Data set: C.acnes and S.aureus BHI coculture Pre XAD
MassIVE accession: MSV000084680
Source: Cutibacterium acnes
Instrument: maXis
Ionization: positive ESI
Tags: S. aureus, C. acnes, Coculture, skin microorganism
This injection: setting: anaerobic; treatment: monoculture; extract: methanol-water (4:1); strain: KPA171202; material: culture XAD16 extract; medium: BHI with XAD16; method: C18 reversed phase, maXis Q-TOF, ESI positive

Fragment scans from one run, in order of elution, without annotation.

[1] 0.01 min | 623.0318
| M/Z | Abund |
| :-: | :-: |
| 289.9446 | 62 |
| 290.9280 | 42 |
| 331.9532 | 103 |
| 351.9600 | 82 |
| 353.9557 | 40 |
| 393.9706 | 209 |
| 395.9661 | 42 |
| 413.9778 | 151 |
| 415.9730 | 144 |
| 455.9885 | 183 |
| 457.9842 | 62 |
| 475.9947 | 226 |
| 477.9899 | 379 |
| 478.9895 | 41 |
| 540.0069 | 981 |
| 541.0090 | 122 |
| 558.0173 | 335 |
| 623.0330 | 999 |

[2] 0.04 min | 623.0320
| M/Z | Abund |
| :-: | :-: |
| 289.9436 | 72 |
| 290.9264 | 42 |
| 331.9534 | 114 |
| 351.9593 | 80 |
| 393.9705 | 222 |
| 395.9663 | 45 |
| 413.9765 | 140 |
| 415.9728 | 133 |
| 455.9873 | 204 |
| 457.9839 | 57 |
| 475.9934 | 222 |
| 477.9886 | 386 |
| 478.9873 | 49 |
| 540.0056 | 999 |
| 541.0075 | 113 |
| 558.0163 | 333 |
| 559.0180 | 42 |
| 623.0316 | 938 |

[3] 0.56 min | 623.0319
| M/Z | Abund |
| :-: | :-: |
| 269.9372 | 45 |
| 289.9438 | 60 |
| 290.9276 | 46 |
| 331.9530 | 122 |
| 333.9506 | 44 |
| 351.9604 | 74 |
| 393.9706 | 231 |
| 413.9766 | 144 |
| 415.9724 | 154 |
| 455.9880 | 193 |
| 457.9836 | 67 |
| 475.9922 | 217 |
| 477.9883 | 372 |
| 478.9880 | 49 |
| 540.0057 | 999 |
| 541.0085 | 96 |
| 558.0172 | 348 |
| 623.0319 | 969 |

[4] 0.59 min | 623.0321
| M/Z | Abund |
| :-: | :-: |
| 289.9442 | 74 |
| 290.9282 | 46 |
| 291.9389 | 46 |
| 331.9536 | 116 |
| 351.9611 | 85 |
| 353.9550 | 51 |
| 393.9706 | 202 |
| 413.9781 | 135 |
| 415.9727 | 128 |
| 455.9882 | 186 |
| 457.9849 | 60 |
| 475.9935 | 225 |
| 477.9892 | 400 |
| 478.9879 | 51 |
| 540.0064 | 999 |
| 541.0090 | 122 |
| 558.0167 | 314 |
| 623.0313 | 984 |

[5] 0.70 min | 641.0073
| M/Z | Abund |
| :-: | :-: |
| 602.0215 | 999 |
| 603.0073 | 258 |

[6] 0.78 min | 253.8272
| M/Z | Abund |
| :-: | :-: |
| 110.0724 | 999 |
| 111.0743 | 98 |
| 123.0917 | 62 |
| 129.1004 | 80 |
| 135.0327 | 63 |
| 147.0746 | 57 |
| 156.0761 | 711 |
| 157.0766 | 59 |
| 183.1459 | 192 |
| 188.1268 | 71 |
| 195.9108 | 84 |
| 213.9235 | 102 |
| 231.1220 | 189 |
| 236.9395 | 65 |
| 240.1709 | 67 |
| 249.1354 | 218 |
| 250.1359 | 76 |
| 252.0131 | 58 |

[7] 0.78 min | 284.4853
| M/Z | Abund |
| :-: | :-: |
| 110.0721 | 922 |
| 111.0788 | 77 |
| 156.0778 | 657 |
| 166.0603 | 154 |
| 186.1217 | 137 |
| 193.1081 | 68 |
| 207.1236 | 201 |
| 211.1200 | 999 |
| 212.1234 | 131 |
| 217.1124 | 180 |
| 228.1477 | 186 |
| 231.1292 | 96 |
| 234.1351 | 78 |
| 235.1182 | 533 |
| 236.1184 | 112 |
| 253.1292 | 104 |
| 263.1145 | 66 |
| 266.1603 | 81 |

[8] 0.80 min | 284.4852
| M/Z | Abund |
| :-: | :-: |
| 110.0715 | 999 |
| 111.0741 | 101 |
| 115.0876 | 73 |
| 129.1022 | 80 |
| 138.0647 | 75 |
| 156.0762 | 993 |
| 162.1030 | 77 |
| 166.0604 | 136 |
| 169.0973 | 167 |
| 185.1018 | 132 |
| 207.1256 | 260 |
| 211.1187 | 946 |
| 212.1222 | 123 |
| 217.1128 | 95 |
| 228.1453 | 450 |
| 235.1188 | 763 |
| 236.1194 | 107 |
| 253.1286 | 231 |

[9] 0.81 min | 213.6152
| M/Z | Abund |
| :-: | :-: |
| 95.0623 | 40 |
| 110.0712 | 999 |
| 111.0734 | 52 |
| 152.0679 | 58 |
| 156.0771 | 413 |
| 162.1039 | 123 |
| 175.1187 | 57 |
| 185.1033 | 58 |
| 207.1232 | 102 |
| 211.1205 | 200 |

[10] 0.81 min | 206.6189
| M/Z | Abund |
| :-: | :-: |
| 95.0607 | 41 |
| 110.0718 | 999 |
| 111.0746 | 41 |
| 112.0909 | 40 |
| 129.1025 | 93 |
| 130.0514 | 140 |
| 138.0667 | 53 |
| 156.0764 | 93 |
| 166.0651 | 79 |
| 175.0993 | 51 |
| 175.1179 | 45 |
| 176.0825 | 51 |
| 176.1181 | 71 |

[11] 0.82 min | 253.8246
| M/Z | Abund |
| :-: | :-: |
| 110.0720 | 999 |
| 111.0737 | 47 |
| 129.1038 | 158 |
| 156.0779 | 362 |
| 157.0803 | 50 |
| 162.1023 | 48 |
| 176.1189 | 122 |
| 183.1471 | 145 |
| 221.1038 | 53 |
| 221.1376 | 60 |
| 231.1232 | 454 |
| 232.1255 | 65 |
| 234.1357 | 98 |
| 235.1179 | 143 |
| 236.1185 | 67 |
| 249.0991 | 101 |
| 249.1334 | 110 |

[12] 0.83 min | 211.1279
| M/Z | Abund |
| :-: | :-: |
| 110.0712 | 999 |
| 111.0735 | 70 |
| 129.1015 | 40 |
| 156.0769 | 397 |
| 162.1019 | 45 |

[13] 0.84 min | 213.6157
| M/Z | Abund |
| :-: | :-: |
| 95.0607 | 41 |
| 110.0714 | 999 |
| 111.0734 | 63 |
| 156.0767 | 255 |
| 157.0788 | 43 |
| 162.1009 | 67 |
| 207.1233 | 53 |
| 211.1186 | 87 |

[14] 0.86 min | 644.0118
| M/Z | Abund |
| :-: | :-: |
| 158.9613 | 52 |
| 177.0616 | 290 |
| 191.0766 | 999 |
| 192.0795 | 83 |
| 200.0418 | 62 |
| 226.9492 | 94 |
| 313.0365 | 46 |
| 327.0498 | 91 |
| 342.1049 | 50 |
| 345.1458 | 70 |
| 359.1633 | 128 |
| 413.1378 | 68 |
| 644.0090 | 393 |

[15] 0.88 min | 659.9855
| M/Z | Abund |
| :-: | :-: |
| 158.9632 | 177 |
| 177.0620 | 336 |
| 191.0767 | 999 |
| 192.0813 | 110 |
| 200.0389 | 243 |
| 207.0513 | 75 |
| 226.9522 | 500 |
| 242.9240 | 127 |
| 245.0518 | 67 |
| 259.0676 | 64 |
| 294.9460 | 57 |
| 313.0345 | 173 |
| 327.0517 | 292 |
| 345.1486 | 71 |
| 362.9276 | 83 |
| 413.1388 | 141 |
| 427.1468 | 56 |
| 430.9096 | 73 |

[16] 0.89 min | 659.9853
| M/Z | Abund |
| :-: | :-: |
| 158.9651 | 261 |
| 174.9364 | 82 |
| 177.0625 | 516 |
| 191.0777 | 942 |
| 192.0794 | 122 |
| 200.0405 | 180 |
| 207.0515 | 104 |
| 219.0805 | 73 |
| 226.9524 | 999 |
| 242.9277 | 257 |
| 245.0489 | 69 |
| 259.0657 | 121 |
| 313.0330 | 208 |
| 327.0541 | 420 |
| 359.1667 | 109 |
| 362.9321 | 114 |
| 373.1512 | 82 |
| 430.9060 | 89 |

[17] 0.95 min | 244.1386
| M/Z | Abund |
| :-: | :-: |
| 98.0585 | 109 |
| 110.0716 | 100 |
| 111.0907 | 76 |
| 112.0747 | 114 |
| 129.1017 | 140 |
| 139.0850 | 392 |
| 140.0705 | 117 |
| 141.0653 | 202 |
| 155.0813 | 362 |
| 157.0976 | 277 |
| 167.0816 | 405 |
| 181.0984 | 78 |
| 185.0910 | 999 |
| 209.0929 | 269 |
| 225.1229 | 204 |
| 226.1228 | 79 |
| 227.1078 | 108 |
| 244.1372 | 113 |

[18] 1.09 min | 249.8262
| M/Z | Abund |
| :-: | :-: |
| 110.0717 | 654 |
| 112.0872 | 129 |
| 129.1014 | 84 |
| 156.0761 | 96 |
| 166.0616 | 91 |
| 176.1177 | 237 |
| 183.1496 | 102 |
| 195.1143 | 143 |
| 205.1079 | 140 |
| 209.1396 | 80 |
| 221.1409 | 135 |
| 229.1548 | 178 |
| 231.1239 | 999 |
| 232.1277 | 180 |
| 233.1044 | 88 |
| 235.1214 | 119 |
| 237.1366 | 92 |
| 238.1653 | 96 |

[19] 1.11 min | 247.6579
| M/Z | Abund |
| :-: | :-: |
| 110.0714 | 999 |
| 111.0733 | 62 |
| 112.0870 | 97 |
| 123.0924 | 69 |
| 129.1012 | 78 |
| 138.0658 | 62 |
| 156.0769 | 128 |
| 162.1006 | 59 |
| 166.0613 | 168 |
| 176.1171 | 317 |
| 183.1477 | 206 |
| 195.1122 | 87 |
| 221.1386 | 215 |
| 229.1554 | 359 |
| 231.1238 | 944 |
| 232.1258 | 106 |
| 235.1180 | 301 |
| 238.1646 | 67 |

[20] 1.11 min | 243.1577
| M/Z | Abund |
| :-: | :-: |
| 127.0862 | 91 |
| 129.1018 | 400 |
| 130.0862 | 564 |
| 131.1167 | 131 |
| 147.1130 | 671 |
| 152.1062 | 117 |
| 166.0848 | 137 |
| 180.1134 | 826 |
| 181.0968 | 999 |
| 182.0985 | 150 |
| 187.1080 | 228 |
| 207.1123 | 111 |
| 208.1077 | 954 |
| 209.0952 | 474 |
| 225.1260 | 132 |
| 226.1212 | 149 |
| 226.1552 | 224 |
| 227.1417 | 94 |

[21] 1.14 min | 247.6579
| M/Z | Abund |
| :-: | :-: |
| 110.0715 | 819 |
| 112.0887 | 129 |
| 115.0875 | 47 |
| 129.1032 | 78 |
| 148.0618 | 66 |
| 156.0760 | 160 |
| 157.1078 | 64 |
| 162.1065 | 75 |
| 166.0620 | 161 |
| 175.1179 | 79 |
| 176.1177 | 193 |
| 183.1487 | 90 |
| 221.1396 | 170 |
| 229.1543 | 228 |
| 231.1239 | 999 |
| 232.1241 | 83 |
| 235.1179 | 209 |
| 237.1367 | 53 |

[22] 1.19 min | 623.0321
| M/Z | Abund |
| :-: | :-: |
| 125.9922 | 37 |
| 289.9433 | 37 |
| 290.9285 | 40 |
| 331.9547 | 97 |
| 351.9604 | 74 |
| 353.9561 | 39 |
| 393.9707 | 197 |
| 395.9680 | 39 |
| 413.9765 | 133 |
| 415.9734 | 126 |
| 455.9878 | 159 |
| 457.9848 | 61 |
| 475.9937 | 189 |
| 477.9893 | 352 |
| 540.0067 | 920 |
| 541.0111 | 107 |
| 558.0178 | 293 |
| 623.0323 | 999 |

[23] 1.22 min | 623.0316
| M/Z | Abund |
| :-: | :-: |
| 289.9447 | 64 |
| 329.9583 | 38 |
| 331.9543 | 93 |
| 333.9501 | 39 |
| 351.9615 | 65 |
| 353.9562 | 54 |
| 393.9700 | 214 |
| 413.9779 | 134 |
| 415.9736 | 117 |
| 455.9885 | 189 |
| 457.9832 | 57 |
| 475.9948 | 208 |
| 477.9900 | 355 |
| 540.0075 | 935 |
| 541.0097 | 110 |
| 558.0186 | 354 |
| 623.0323 | 999 |

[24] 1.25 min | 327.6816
| M/Z | Abund |
| :-: | :-: |
| 110.0719 | 999 |
| 127.0868 | 204 |
| 129.1017 | 283 |
| 136.0753 | 167 |
| 155.0812 | 253 |
| 156.0774 | 155 |
| 169.1336 | 96 |
| 171.0790 | 87 |
| 173.0921 | 154 |
| 175.1179 | 172 |
| 187.0720 | 100 |
| 187.1079 | 92 |
| 209.1031 | 138 |
| 226.1170 | 91 |
| 226.1562 | 100 |
| 227.1131 | 787 |
| 228.1158 | 116 |
| 298.1382 | 124 |

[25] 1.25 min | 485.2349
| M/Z | Abund |
| :-: | :-: |
| 127.0867 | 596 |
| 129.1008 | 252 |
| 143.0804 | 142 |
| 155.0812 | 653 |
| 171.0778 | 381 |
| 187.1079 | 999 |
| 203.1037 | 432 |
| 209.0906 | 158 |
| 226.1168 | 222 |
| 242.1121 | 205 |
| 242.1508 | 163 |
| 244.1290 | 753 |
| 260.1247 | 269 |
| 283.1388 | 164 |
| 312.1665 | 168 |
| 357.1781 | 866 |
| 358.1825 | 162 |
| 485.2382 | 459 |

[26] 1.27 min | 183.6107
| M/Z | Abund |
| :-: | :-: |
| 95.0492 | 144 |
| 110.0710 | 494 |
| 119.0490 | 562 |
| 120.0535 | 60 |
| 123.0439 | 621 |
| 124.0473 | 80 |
| 136.0757 | 999 |
| 137.0800 | 126 |
| 147.0425 | 147 |
| 165.0554 | 65 |

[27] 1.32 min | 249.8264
| M/Z | Abund |
| :-: | :-: |
| 110.0707 | 742 |
| 112.0872 | 56 |
| 115.0889 | 71 |
| 157.1053 | 65 |
| 162.1014 | 75 |
| 176.1169 | 212 |
| 178.1350 | 264 |
| 179.1341 | 62 |
| 194.1310 | 82 |
| 195.1114 | 98 |
| 209.1408 | 119 |
| 221.1387 | 96 |
| 223.1538 | 117 |
| 229.1595 | 127 |
| 231.1236 | 999 |
| 232.1273 | 60 |
| 235.1185 | 67 |
| 238.1682 | 61 |

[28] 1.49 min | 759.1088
| M/Z | Abund |
| :-: | :-: |
| 121.0645 | 326 |
| 138.0902 | 116 |
| 140.0655 | 49 |
| 539.9989 | 59 |
| 622.0276 | 999 |
| 623.0223 | 139 |
| 643.9995 | 53 |

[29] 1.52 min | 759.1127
| M/Z | Abund |
| :-: | :-: |
| 121.0657 | 317 |
| 122.0680 | 69 |
| 138.0934 | 49 |
| 540.0068 | 55 |
| 622.0287 | 999 |
| 623.0329 | 116 |

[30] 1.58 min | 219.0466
| M/Z | Abund |
| :-: | :-: |
| 110.0716 | 999 |
| 111.0732 | 110 |
| 129.1021 | 51 |
| 136.0773 | 86 |
| 156.0759 | 55 |
| 166.0630 | 69 |
| 178.1354 | 45 |
| 181.1064 | 43 |
| 209.1026 | 117 |
